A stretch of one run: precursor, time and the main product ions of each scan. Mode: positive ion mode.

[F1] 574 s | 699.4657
MAIN PEAKS, over 25%:
699.4609
OTHER PEAKS, up to 25%:
337.0994, 365.1046, 447.2890, 573.4766, 574.4773, 599.4865, 600.4976, 601.5040, 602.4993, 603.5152, 696.4525

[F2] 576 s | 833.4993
MAIN PEAKS, over 25%:
573.4751, 574.4791
OTHER PEAKS, up to 25%:
95.0832, 121.0964, 135.1154, 239.2322, 261.2167, 313.2692, 575.4833, 576.4913, 577.5042, 831.5350

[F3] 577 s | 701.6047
MAIN PEAKS, over 25%:
384.3179, 385.3210, 401.3432, 665.5829
OTHER PEAKS, up to 25%:
355.2920, 386.3278, 402.3479, 666.5875, 698.4478, 698.7706, 698.9588, 699.1108, 699.4534, 699.9610

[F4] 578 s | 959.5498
MAIN PEAKS, over 25%:
959.5507
OTHER PEAKS, up to 25%:
262.2213, 335.2547, 336.2537, 365.0844, 573.4750, 681.3321, 682.3357, 683.3349

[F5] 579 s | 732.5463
MAIN PEAKS, over 25%:
262.2471, 280.2578, 552.4875, 553.4897, 570.4979
OTHER PEAKS, up to 25%:
263.2354, 272.2522, 281.2593, 298.2674, 316.2777, 534.4769, 535.4801, 554.4929, 571.5020

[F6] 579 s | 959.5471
MAIN PEAKS, over 25%:
959.5506
OTHER PEAKS, up to 25%:
335.2487, 573.4768, 681.3315, 682.3387

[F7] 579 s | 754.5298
MAIN PEAKS, over 25%:
754.5290
OTHER PEAKS, up to 25%:
124.9927, 184.0686, 185.0696, 365.0970, 615.4786, 631.5479, 632.5555

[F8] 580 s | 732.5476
MAIN PEAKS, over 25%:
262.2474, 280.2581, 552.4876, 553.4900, 570.4982
OTHER PEAKS, up to 25%:
245.2224, 263.2372, 272.2518, 281.2603, 298.2692, 534.4760, 535.4812, 554.4965, 571.5000

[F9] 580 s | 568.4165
MAIN PEAKS, over 25%:
119.0831, 133.0985, 145.0977, 147.1140, 157.0978, 159.1132, 171.1130, 173.1286, 175.1438, 185.1293, 197.1286, 211.1437, 338.2534, 568.4177

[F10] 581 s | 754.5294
MAIN PEAKS, over 25%:
184.0694, 754.5276
OTHER PEAKS, up to 25%:
337.2531, 631.5505, 632.5615, 751.4885

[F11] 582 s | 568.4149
MAIN PEAKS, over 25%:
119.0827, 133.0983, 143.0794, 145.0976, 147.1138, 157.0971, 159.1150, 171.1129, 173.1288, 185.1269, 197.1281, 209.1268, 338.2537, 568.4174

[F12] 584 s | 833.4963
MAIN PEAKS, over 25%:
573.4760, 574.4801
OTHER PEAKS, up to 25%:
93.0681, 109.0993, 239.2292, 261.2162, 313.2620, 335.2482, 575.4844, 576.4869, 577.5072, 831.5385

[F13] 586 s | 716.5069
MAIN PEAKS, over 25%:
575.4922, 576.4951
OTHER PEAKS, up to 25%:
95.0840, 239.2310, 263.2318, 389.2444, 447.2843, 505.3230, 563.3552, 577.5129, 589.4694, 713.4672, 714.4651, 714.9658

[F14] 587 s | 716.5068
MAIN PEAKS, over 25%:
575.4915, 576.4911
OTHER PEAKS, up to 25%:
117.0835, 123.1130, 239.2280, 365.0993, 389.2405, 447.2782, 505.3235, 577.4937, 589.4720, 713.4428, 714.4711, 714.9623

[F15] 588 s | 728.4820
MAIN PEAKS, over 25%:
728.4793
OTHER PEAKS, up to 25%:
186.1193, 277.2114, 331.2036, 337.0972, 365.1037, 552.4830, 589.4659, 599.4757, 600.4958, 601.5065, 603.5200

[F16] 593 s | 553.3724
MAIN PEAKS, over 25%:
550.6157, 553.3707
OTHER PEAKS, up to 25%:
133.0860, 159.1113, 280.2552, 494.5616, 536.4937, 551.4929, 551.6203

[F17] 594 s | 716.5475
MAIN PEAKS, over 25%:
536.4923, 575.4928, 576.4949
OTHER PEAKS, up to 25%:
133.0830, 262.2461, 280.2595, 298.2687, 316.2795, 337.2663, 537.4917, 554.5046, 577.5007, 589.4667, 713.4361

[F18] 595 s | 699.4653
MAIN PEAKS, over 25%:
699.4631
OTHER PEAKS, up to 25%:
95.0834, 146.0917, 365.0992, 384.3185, 385.3244, 575.4877, 577.4991, 598.4771, 599.4885, 600.4966, 601.5038, 603.5214, 604.5399

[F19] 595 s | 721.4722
MAIN PEAKS, over 25%:
721.4755
OTHER PEAKS, up to 25%:
89.0577, 133.0854, 148.9960, 313.2637, 551.4916, 576.4943, 577.5005, 578.5037, 595.4630, 597.4738, 599.4937, 718.4396, 718.8069

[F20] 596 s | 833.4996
MAIN PEAKS, over 25%:
573.4753, 574.4796
OTHER PEAKS, up to 25%:
95.0841, 109.0998, 123.1161, 184.0709, 239.2340, 261.2186, 313.2643, 317.2427, 335.2530, 575.4855, 576.4869, 577.5068

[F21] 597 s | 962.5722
MAIN PEAKS, over 25%:
962.5687
OTHER PEAKS, up to 25%:
337.2676, 681.3321, 682.3389, 683.3477, 684.3533, 799.5132

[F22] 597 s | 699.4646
MAIN PEAKS, over 25%:
699.4601
OTHER PEAKS, up to 25%:
89.0574, 121.0974, 133.0821, 141.1603, 151.0839, 384.3188, 575.4901, 576.4935, 577.5035, 598.4822, 599.4846, 601.5162, 603.5225

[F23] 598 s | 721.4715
MAIN PEAKS, over 25%:
721.4774
OTHER PEAKS, up to 25%:
109.1006, 141.1567, 144.0740, 313.2748, 365.0868, 551.4952, 552.4933, 576.5070, 577.4960, 595.4593, 599.4900, 718.7933, 719.7999

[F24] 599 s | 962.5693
MAIN PEAKS, over 25%:
962.5665
OTHER PEAKS, up to 25%:
365.0970, 681.3314, 682.3385, 683.3512, 684.3506

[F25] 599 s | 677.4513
MAIN PEAKS, over 25%:
677.4457
OTHER PEAKS, up to 25%:
87.0369, 133.0831, 141.1590, 155.0933, 184.0694, 313.2659, 359.1881, 365.0988, 576.4897, 577.5084, 674.0906, 674.4187, 674.7598

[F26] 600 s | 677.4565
MAIN PEAKS, over 25%:
677.4467
OTHER PEAKS, up to 25%:
89.0575, 133.0835, 365.0997, 576.4946, 577.5039, 578.5140, 674.0911, 674.4285, 674.7613, 675.0925, 675.4367

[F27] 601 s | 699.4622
MAIN PEAKS, over 25%:
699.4575
OTHER PEAKS, up to 25%:
262.2477, 263.2286, 263.2522, 365.1004, 516.4697, 575.4977, 577.5110, 599.4896, 600.4958, 601.5053, 603.5226, 675.4368, 675.9286

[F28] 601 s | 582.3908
MAIN PEAKS, over 25%:
582.3903
OTHER PEAKS, up to 25%:
365.0987, 579.3428, 580.3437

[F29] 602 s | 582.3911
MAIN PEAKS, over 25%:
582.3906
OTHER PEAKS, up to 25%:
133.0814, 177.1055, 203.0482, 579.3385, 579.5152, 580.3453

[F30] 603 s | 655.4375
MAIN PEAKS, over 25%:
655.4368
OTHER PEAKS, up to 25%:
89.0591, 102.0652, 133.0836, 141.1606, 235.1508, 601.3930

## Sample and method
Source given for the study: food metagenome
Acquired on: maXis
Sample: method: C18 reverse phase, positive ESI, maXis Impact HD; material: food
Title: GFOP - Food - Plate1-26;28
Repository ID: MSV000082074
